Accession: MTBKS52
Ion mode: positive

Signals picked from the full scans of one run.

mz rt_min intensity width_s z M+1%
158.960 0.24 7.9e1 38 - -
146.164 0.68 7.6e1 4 - -
640.880 0.70 3.5e2 4 - -
641.869 0.70 2.7e2 4 - -
382.927 0.70 2.3e2 4 - -
225.986 0.70 1.9e2 5 - -
642.870 0.70 1.9e2 3 - -
129.037 0.70 1.4e2 5 - -
441.878 0.70 7.6e1 4 - -
213.913 0.71 3.9e2 4 1 25
140.960 0.71 3.3e2 3 - -
200.970 0.71 3.2e2 4 - -
112.006 0.71 3.2e2 5 - -
638.877 0.71 2.9e2 4 - -
671.829 0.71 2.7e2 4 1 67
639.879 0.71 2.6e2 4 - -
670.834 0.71 2.2e2 4 - -
114.987 0.71 2.0e2 4 1 16
224.989 0.71 1.7e2 4 - -
384.923 0.71 1.7e2 4 - -
183.962 0.71 1.5e2 4 - -
299.898 0.71 1.3e2 4 - -
112.967 0.71 1.3e2 4 - -
415.879 0.71 1.2e2 4 - -
151.036 0.71 1.2e2 5 - -
700.788 0.71 1.2e2 3 - -
410.921 0.71 1.1e2 4 - -
201.974 0.71 1.1e2 3 - -
270.947 0.71 8.9e1 3 - -
412.920 0.71 8.9e1 3 - -
524.899 0.71 8.5e1 3 - -
613.870 0.71 8.4e1 3 - -
296.945 0.71 7.4e1 2 - -
243.018 0.71 7.4e1 4 - -
612.883 0.71 7.2e1 3 - -
526.897 0.71 7.1e1 3 - -
525.902 0.71 6.6e1 4 - -
481.849 0.71 6.6e1 2 - -
109.998 0.72 8.1e2 3 - -
223.985 0.72 5.0e2 3 - -
254.940 0.72 3.5e2 4 1 24
111.009 0.72 2.9e2 5 - -
184.960 0.72 1.6e2 4 - -
268.945 0.72 1.5e2 5 - -
151.033 0.72 1.3e2 3 - -
202.970 0.72 1.2e2 3 - -
444.830 0.72 1.1e2 4 - -
702.786 0.72 8.9e1 4 - -
244.870 0.72 7.1e1 3 - -
128.019 0.73 1.4e2 5 - -
320.861 0.76 7.9e2 2 - -
542.724 0.77 1.1e3 3 - -
544.724 0.77 5.9e2 5 - -
526.753 0.77 1.9e2 3 - -
694.681 0.77 8.7e1 4 - -
274.874 0.78 1.6e2 3 - -
380.762 0.79 5.7e2 2 - -
632.645 0.79 4.7e2 3 - -
716.608 0.79 4.5e2 2 - -
464.723 0.79 3.4e2 2 - -
548.686 0.79 3.2e2 3 - -
718.605 0.79 3.1e2 2 - -
800.565 0.79 2.9e2 2 - -
802.565 0.79 2.6e2 2 - -
884.527 0.79 2.1e2 2 - -
806.526 0.79 1.9e2 2 - -
970.488 0.79 1.6e2 2 - -
1052.449 0.79 1.4e2 2 - -
974.456 0.79 1.4e2 2 - -
804.560 0.79 1.1e2 3 - -
616.669 0.79 1.1e2 2 - -
1306.319 0.79 8.5e1 2 - -
290.841 0.79 2.9e3 3 - -
122.921 0.79 1.0e3 4 - -
292.844 0.79 9.7e2 3 - -
458.765 0.79 8.3e2 3 1 7
208.883 0.79 5.6e2 3 - -
124.923 0.79 2.1e2 3 - -
382.763 0.79 1.8e2 3 - -
546.727 0.79 1.4e2 3 - -
954.506 0.79 8.9e1 3 - -
1132.416 0.79 8.9e1 2 - -
870.543 0.79 8.4e1 3 - -
1038.470 0.79 7.0e1 2 - -
1126.404 0.79 6.8e1 2 - -
622.621 0.80 7.8e1 4 - -
208.970 0.81 1.0e3 3 - -
112.896 0.81 3.6e2 2 - -
175.118 0.82 2.9e2 3 - -
204.870 0.82 1.6e2 2 - -
185.031 0.83 5.5e2 2 - -
184.072 0.84 1.7e2 3 - -
174.889 0.84 1.5e2 3 - -
446.749 0.84 7.8e1 2 - -
134.046 0.84 7.5e1 3 - -
130.044 0.85 5.1e2 3 - -
148.055 0.85 5.7e2 3 - -
104.070 0.85 1.8e2 2 - -
102.054 0.85 1.5e2 4 - -
147.074 0.86 3.5e2 4 - -
219.024 0.88 1.6e2 4 - -
455.110 0.89 9.8e2 3 - -
456.120 0.89 1.8e2 3 - -
457.108 0.90 1.7e2 3 - -
249.035 0.90 6.6e1 3 - -
263.013 0.91 6.4e2 10 - -
138.054 0.91 2.1e2 4 - -
307.039 0.91 1.7e2 2 - -
161.091 0.92 1.0e2 3 - -
193.069 0.92 6.8e1 3 - -
148.060 0.93 2.2e2 6 - -
1065.308 0.93 2.1e2 4 - -
543.125 0.94 1.1e3 3 1 20
382.078 0.94 8.3e2 6 - -
325.109 0.94 5.7e2 3 - -
343.122 0.94 3.1e2 2 - -
490.177 0.94 1.9e2 5 - -
123.054 0.94 1.7e2 3 - -
685.231 0.94 1.4e2 3 - -
523.182 0.94 1.3e2 3 - -
706.180 0.94 1.1e2 2 - -
666.171 0.94 7.4e1 2 - -
1066.324 0.94 7.1e1 4 - -
109.028 0.94 6.7e1 2 - -
276.117 0.95 4.5e2 3 - -
335.062 0.95 4.0e2 2 1 14
127.037 0.95 3.3e2 3 - -
145.048 0.95 2.1e2 2 - -
163.060 0.95 1.2e2 2 - -
707.201 0.95 7.9e1 3 - -
576.091 0.95 6.8e1 4 - -
348.065 0.96 8.8e2 2 - -
365.099 0.96 2.2e2 4 - -
349.073 0.96 1.4e2 2 - -
484.115 0.96 1.1e2 3 - -
1408.431 0.96 8.0e1 3 - -
383.077 0.96 6.6e2 6 1 14
723.192 0.96 4.3e2 4 1 29
365.102 0.96 2.3e2 6 - -
738.143 0.96 1.2e2 3 1 74
476.159 0.96 1.1e2 4 - -
576.103 0.96 7.3e1 5 - -
797.130 0.98 7.2e1 5 - -
517.001 1.00 1.4e2 5 - -
460.195 1.01 1.2e2 4 - -
118.085 1.01 1.4e2 5 - -
276.115 1.17 8.6e1 6 - -
118.086 1.29 2.0e2 4 - -
484.112 1.29 1.6e2 2 - -
349.072 1.30 2.1e2 3 - -
277.032 1.30 1.1e2 3 - -
136.062 1.30 7.7e1 4 - -
146.092 1.30 7.1e1 3 - -
364.063 1.31 9.4e1 3 - -
161.091 1.31 8.2e1 3 - -
185.007 1.34 1.3e2 6 1 12
150.057 1.41 1.8e2 5 1 7
133.031 1.42 1.1e2 5 1 14
169.010 1.47 4.0e2 3 - -
242.990 1.47 3.2e2 4 1 10
141.018 1.47 1.2e2 3 - -
125.023 1.47 1.1e2 4 - -
143.033 1.47 1.1e2 3 - -
227.015 1.47 8.2e1 4 - -
405.981 1.47 7.0e1 3 - -
113.022 1.48 1.3e2 4 - -
222.059 1.48 8.2e1 3 - -
450.984 1.48 7.7e1 3 - -
337.086 1.49 4.8e2 3 1 19
322.080 1.49 1.4e2 6 1 19
293.573 1.49 1.2e2 2 - -
673.175 1.49 1.0e2 3 - -
393.981 1.50 4.6e2 4 1 15
129.015 1.50 3.6e2 4 - -
437.970 1.50 3.6e2 5 - -
139.000 1.50 3.3e2 3 - -
111.007 1.50 1.3e2 4 - -
157.012 1.50 1.3e2 4 - -
440.980 1.50 1.2e2 4 - -
409.016 1.50 7.9e1 3 - -
175.023 1.50 8.1e1 4 - -
147.030 1.50 7.8e1 5 - -
438.980 1.51 2.4e2 4 - -
229.155 1.52 7.2e1 4 - -
130.051 1.60 6.8e1 4 - -
165.052 1.67 3.1e2 8 1 13
123.042 1.69 3.2e2 7 1 9
322.082 1.80 2.2e2 10 2 35
330.060 1.81 1.4e2 5 - -
332.132 1.82 2.6e2 3 - -
113.033 1.83 1.6e2 3 - -
165.051 1.86 5.1e2 4 - -
613.153 1.87 4.7e2 3 1 25
136.073 1.87 3.4e2 3 - -
166.060 1.87 8.2e1 3 - -
355.070 1.87 6.8e1 5 - -
123.043 1.88 1.6e2 3 - -
147.044 1.88 1.3e2 3 - -
183.085 1.88 1.3e2 4 - -
484.114 1.88 1.1e2 3 - -
308.081 1.88 9.5e1 4 - -
119.047 1.88 8.5e1 3 - -
355.077 1.88 6.6e1 5 - -
307.077 1.89 3.4e2 6 2 29
101.022 1.89 2.1e2 3 - -
346.053 1.89 1.9e2 3 - -
407.996 1.89 1.8e2 3 - -
152.056 1.89 7.4e1 3 - -
289.975 1.89 1.0e2 5 - -
132.097 1.95 5.1e2 4 - -
348.069 1.95 1.9e2 3 - -
133.104 1.96 7.0e1 2 - -
269.107 1.98 3.2e2 3 - -
133.107 2.04 7.7e1 3 - -
152.054 2.05 2.6e2 3 - -
284.099 2.05 1.6e2 3 - -
167.089 2.55 2.0e2 3 - -
121.084 2.55 1.5e2 3 - -
131.048 2.55 8.1e1 3 - -
311.124 2.60 8.0e1 3 - -
384.113 2.64 1.7e2 3 - -
220.114 2.71 3.0e2 2 - -
219.133 2.73 1.2e2 3 - -
203.137 2.85 9.6e1 3 - -
474.171 2.92 3.0e2 3 1 28
501.120 3.06 2.0e2 4 - -
235.143 3.10 1.9e2 3 1 18
448.189 3.15 4.3e2 4 1 26
205.094 3.20 4.4e2 3 1 16
146.060 3.20 6.8e1 3 - -
593.199 3.21 7.5e1 3 - -
231.168 3.35 1.4e2 2 - -
611.153 3.51 1.0e2 6 - -
438.188 3.57 2.3e2 3 1 22
582.149 3.61 1.7e3 3 1 27
1161.280 3.61 1.8e2 3 1 53
580.140 3.61 1.2e2 3 - -
613.134 3.61 9.6e1 3 - -
158.961 3.70 8.5e1 82 - -
595.160 3.78 2.1e2 4 - -
581.138 3.80 4.7e3 4 1 38
584.151 3.81 1.1e2 6 - -
580.136 3.81 1.4e2 6 - -
1162.293 3.81 7.6e1 3 - -
579.133 3.82 7.4e1 6 - -
408.179 3.84 1.1e2 3 - -
727.203 3.84 9.4e1 3 - -
583.153 3.86 4.6e2 7 - -
1161.282 3.86 1.8e2 5 1 58
613.132 3.86 1.3e2 6 1 33
634.057 3.86 8.4e1 4 1 61
563.135 3.87 1.3e2 4 - -
1145.286 3.88 1.3e2 2 1 59
565.137 3.89 5.2e3 4 - -
566.152 3.89 1.9e3 3 1 22
547.139 3.89 1.7e2 3 - -
1129.295 3.89 9.6e1 2 - -
664.071 3.92 1.6e2 4 - -
643.142 3.92 1.3e2 4 - -
612.157 3.93 2.6e3 3 1 25
449.103 3.93 2.4e2 3 1 24
610.143 3.93 2.0e2 4 - -
664.063 3.93 1.6e2 3 - -
1274.213 3.93 8.7e1 2 - -
610.151 3.94 2.0e2 4 - -
515.134 3.94 1.3e2 3 - -
665.076 3.94 1.3e2 4 1 37
351.152 3.95 9.0e1 3 1 28
757.212 3.97 8.3e1 3 - -
595.161 4.00 3.5e2 3 1 24
337.050 4.02 8.4e1 4 - -
158.961 4.02 7.6e1 12 - -
653.305 4.03 6.7e1 2 1 23
565.142 4.07 4.5e3 3 - -
566.152 4.07 1.5e3 3 1 25
727.203 4.08 1.2e2 4 1 38
340.070 4.08 7.1e2 3 - -
1068.109 4.08 1.1e2 3 - -
434.014 4.08 8.5e1 3 - -
730.041 4.09 2.0e2 3 1 66
341.077 4.09 1.6e2 3 - -
677.125 4.09 8.9e1 2 - -
449.098 4.12 1.8e3 3 - -
450.108 4.12 4.6e2 3 1 24
448.094 4.13 8.1e1 3 - -
773.187 4.14 1.1e2 3 1 32
566.151 4.16 2.1e3 4 1 24
547.140 4.16 2.9e2 4 - -
1129.300 4.16 1.1e2 3 1 52
1182.205 4.17 7.9e1 3 1 92
596.171 4.22 9.2e1 4 - -
655.181 4.23 9.1e1 3 - -
493.136 4.23 7.8e1 3 - -
236.180 4.25 2.7e2 4 - -
617.145 4.28 7.2e1 4 - -
596.162 4.29 3.3e3 4 1 22
433.108 4.29 3.7e2 3 1 26
648.071 4.29 1.8e2 4 - -
1242.228 4.29 1.3e2 2 1 83
649.078 4.30 1.6e2 4 - -
480.219 4.34 4.3e2 3 1 28
741.200 4.37 7.0e1 4 - -
757.189 4.38 5.1e3 4 1 47
565.151 4.39 1.9e2 3 - -
179.067 4.39 9.6e1 3 - -
623.116 4.41 7.5e1 4 - -
787.201 4.42 3.8e3 3 1 36
626.173 4.42 2.8e3 3 1 23
482.234 4.42 3.2e2 3 1 30
463.115 4.42 1.7e2 4 - -
678.082 4.43 1.2e2 2 - -
679.090 4.43 1.1e2 4 - -
480.217 4.46 3.4e2 4 1 29
482.233 4.50 2.2e2 3 1 26
771.208 4.50 8.4e1 4 - -
653.128 4.52 1.5e2 3 1 35
683.138 4.53 5.8e2 3 1 29
433.108 4.56 4.2e2 3 1 22
158.960 4.56 9.3e1 19 - -
757.192 4.58 1.6e2 3 - -
787.207 4.59 1.4e2 3 - -
503.185 4.65 5.6e2 3 1 30
341.136 4.65 1.4e2 2 - -
578.193 4.65 1.3e2 2 - -
323.126 4.65 1.3e2 2 - -
520.189 4.65 9.9e1 3 1 35
757.192 4.66 4.3e2 3 1 40
339.068 4.66 2.6e2 4 - -
538.222 4.66 1.0e2 3 - -
593.142 4.67 9.6e1 4 1 38
787.197 4.68 1.0e2 3 - -
147.044 4.69 1.0e2 3 1 15
331.151 4.70 9.3e1 3 - -
463.120 4.72 3.4e2 3 1 26
449.105 4.74 2.5e2 3 - -
339.074 4.75 1.8e2 3 - -
479.117 4.76 7.5e1 3 - -
321.058 4.77 1.6e2 3 - -
321.062 4.78 1.4e2 5 - -
801.215 4.85 5.6e3 3 1 34
804.216 4.85 1.4e2 4 - -
741.191 4.86 6.0e3 3 1 33
493.132 4.86 4.4e2 4 1 29
772.206 4.87 3.2e3 4 1 26
331.078 4.87 4.7e2 3 1 21
824.116 4.87 8.2e1 3 - -
825.122 4.88 9.3e1 4 1 44
385.127 4.90 7.2e1 3 - -
655.178 4.91 3.1e2 3 - -
347.071 4.91 9.0e1 3 - -
515.153 4.96 2.0e2 3 - -
671.178 4.99 6.7e1 4 - -
639.183 5.03 1.2e3 3 1 30
209.150 5.03 7.5e1 3 - -
596.274 5.03 6.7e1 4 - -
655.182 5.05 7.7e1 4 - -
609.172 5.06 1.2e2 3 - -
539.252 5.06 7.1e1 6 - -
577.148 5.10 5.2e2 3 1 28
625.174 5.12 3.4e2 4 1 32
552.254 5.12 6.6e1 5 - -
741.194 5.12 7.5e2 3 1 37
625.168 5.12 2.6e2 4 - -
317.026 5.12 8.6e1 4 - -
771.205 5.17 4.8e2 4 1 40
801.209 5.17 9.3e1 4 - -
799.156 5.17 1.2e2 4 1 39
639.175 5.17 7.2e1 4 - -
336.182 5.18 9.5e1 4 - -
353.083 5.24 3.7e2 3 - -
859.182 5.26 2.4e2 2 1 46
985.250 5.29 9.6e2 3 1 49
495.135 5.29 3.2e2 5 1 23
331.079 5.29 9.2e1 4 - -
588.073 5.29 6.6e1 4 1 34
1038.162 5.30 1.1e2 5 1 71
492.122 5.30 1.0e2 5 - -
493.118 5.31 3.8e3 4 1 34
829.178 5.31 8.0e1 5 1 43
463.120 5.33 4.2e2 3 1 23
464.129 5.33 1.0e2 4 - -
507.103 5.34 1.4e2 3 1 36
465.217 5.37 8.3e1 5 - -
465.223 5.44 8.2e1 5 1 25
831.220 5.50 2.7e2 3 1 41
158.960 5.51 1.1e2 47 1 11
719.214 5.52 4.4e2 5 1 44
493.128 5.52 3.8e2 4 1 26
719.208 5.53 5.4e2 4 1 36
515.148 5.53 1.7e2 5 - -
745.191 5.53 8.2e1 4 - -
689.200 5.54 4.8e2 4 1 39
801.215 5.56 7.6e1 4 1 45
659.187 5.63 9.7e1 4 1 40
719.212 5.64 7.8e1 4 - -
599.305 5.64 7.0e1 3 - -
801.213 5.67 2.6e2 4 1 42
689.201 5.72 5.5e2 4 1 33
771.204 5.75 6.6e1 4 - -
411.032 5.78 1.5e2 5 1 21
